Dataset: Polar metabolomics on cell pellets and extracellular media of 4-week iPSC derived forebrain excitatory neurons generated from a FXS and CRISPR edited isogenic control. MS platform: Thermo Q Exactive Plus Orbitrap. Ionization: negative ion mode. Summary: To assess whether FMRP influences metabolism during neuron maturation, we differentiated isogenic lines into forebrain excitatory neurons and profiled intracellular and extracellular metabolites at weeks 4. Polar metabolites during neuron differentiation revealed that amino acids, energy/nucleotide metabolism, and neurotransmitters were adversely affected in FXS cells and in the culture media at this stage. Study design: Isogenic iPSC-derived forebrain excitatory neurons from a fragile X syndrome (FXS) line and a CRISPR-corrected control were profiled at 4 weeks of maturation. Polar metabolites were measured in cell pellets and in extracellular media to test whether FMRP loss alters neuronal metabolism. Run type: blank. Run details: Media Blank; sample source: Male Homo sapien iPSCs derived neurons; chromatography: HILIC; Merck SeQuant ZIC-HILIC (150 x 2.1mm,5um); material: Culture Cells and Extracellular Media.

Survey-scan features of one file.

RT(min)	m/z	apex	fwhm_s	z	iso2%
2.17	621.185	2.4e5	6	-	-
2.17	252.089	2.3e5	4	-	-
2.17	469.458	1.8e5	4	-	-
2.18	629.200	4.3e5	10	-	-
2.18	245.116	3.1e5	4	-	-
2.18	644.199	2.5e5	4	-	-
2.18	648.195	2.2e5	4	-	-
2.20	144.043	4.5e5	10	-	-
2.20	96.019	3.9e5	8	-	-
2.20	257.079	3.8e5	7	-	-
2.20	195.088	3.0e5	11	-	-
2.20	91.012	2.8e5	10	-	-
2.20	106.075	2.8e5	7	-	-
2.20	126.066	2.7e5	7	-	-
2.20	165.066	2.6e5	7	-	-
2.20	312.122	2.3e5	8	-	-
2.20	472.140	2.3e5	6	-	-
2.20	213.097	2.2e5	6	-	-
2.20	101.034	2.1e5	6	-	-
2.20	467.797	5.8e5	7	-	-
2.20	685.226	1.9e5	7	-	-
2.20	662.211	1.7e5	7	-	-
2.22	85.028	3.2e5	7	-	-
2.22	167.045	2.7e5	7	-	-
2.22	98.011	2.2e5	6	-	-
2.22	221.082	5.6e5	6	-	-
2.24	106.036	5.5e5	6	-	-
2.24	72.008	4.2e5	95	-	-
2.24	168.077	3.0e5	37	-	-
2.24	84.044	2.3e5	8	-	-
2.24	73.028	2.0e5	7	-	-
2.25	454.115	2.6e5	10	-	-
2.27	253.121	4.4e5	20	-	-
2.27	157.086	3.0e5	6	-	-
2.27	269.080	3.0e5	4	-	-
2.27	280.132	2.9e5	63	-	-
2.27	107.011	2.8e5	6	-	-
2.27	252.089	2.6e5	27	-	-
2.27	260.079	2.2e5	7	-	-
2.27	221.058	2.1e5	3	-	-
2.27	229.121	1.7e5	3	-	-
2.29	234.113	4.8e5	6	-	-
2.29	205.159	3.3e5	16	-	-
2.29	351.033	1.8e5	6	-	-
2.29	490.111	1.5e5	7	-	-
2.31	205.092	4.5e5	24	-	-
2.31	253.217	1.3e5	4	-	-
2.34	172.070	8.2e5	120	-	-
2.34	242.176	7.9e5	7	1	-
2.34	136.014	7.5e5	101	-	-
2.34	215.068	5.8e5	95	-	-
2.34	171.030	5.8e5	48	-	-
2.34	144.043	5.3e5	57	-	-
2.34	204.052	4.7e5	47	-	-
2.34	188.046	4.6e5	23	-	-
2.34	207.052	3.5e5	54	-	-
2.34	197.046	3.1e5	10	-	-
2.34	108.027	3.0e5	10	-	-
2.34	440.098	2.1e5	10	-	-
2.34	253.095	1.8e5	4	-	-
2.36	185.046	1.2e6	91	-	-
2.36	115.050	9.8e5	120	-	-
2.36	121.027	9.0e5	57	-	-
2.36	119.043	6.5e5	104	-	-
2.36	137.071	6.1e5	121	-	-
2.36	116.034	6.1e5	58	-	-
2.36	178.073	5.9e5	94	-	-
2.36	92.013	5.9e5	88	-	-
2.36	214.109	5.5e5	70	-	-
2.36	246.100	5.2e5	52	-	-
2.36	96.044	5.1e5	125	-	-
2.36	126.019	5.1e5	80	-	-
2.36	129.045	4.8e5	74	-	-
2.36	170.072	4.8e5	120	-	-
2.36	139.061	4.6e5	57	-	-
2.36	201.041	3.8e5	78	-	-
2.36	112.003	3.7e5	63	-	-
2.36	83.032	3.5e5	34	-	-
2.36	214.092	3.5e5	16	-	-
2.36	174.086	3.2e5	40	-	-
2.36	224.069	2.3e5	17	-	-
2.36	161.054	2.2e5	6	-	-
2.36	250.094	1.8e5	4	-	-
2.38	110.043	1.2e6	120	-	-
2.38	188.093	1.1e6	101	-	-
2.38	92.032	9.3e5	124	-	-
2.38	94.040	9.2e5	118	-	-
2.38	119.035	8.9e5	110	-	-
2.38	141.030	6.4e5	92	-	-
2.38	141.066	5.2e5	104	-	-
2.38	129.091	4.3e5	31	-	-
2.38	188.065	3.5e5	16	-	-
2.38	195.052	3.3e5	9	-	-
2.38	131.009	3.1e5	10	-	-
2.38	126.066	2.9e5	16	-	-
2.38	223.083	2.1e5	4	-	-
2.39	415.140	1.9e5	7	1	-
2.41	93.044	7.3e5	121	-	-
2.41	149.082	6.6e5	100	-	-
2.41	112.998	4.3e5	90	-	-
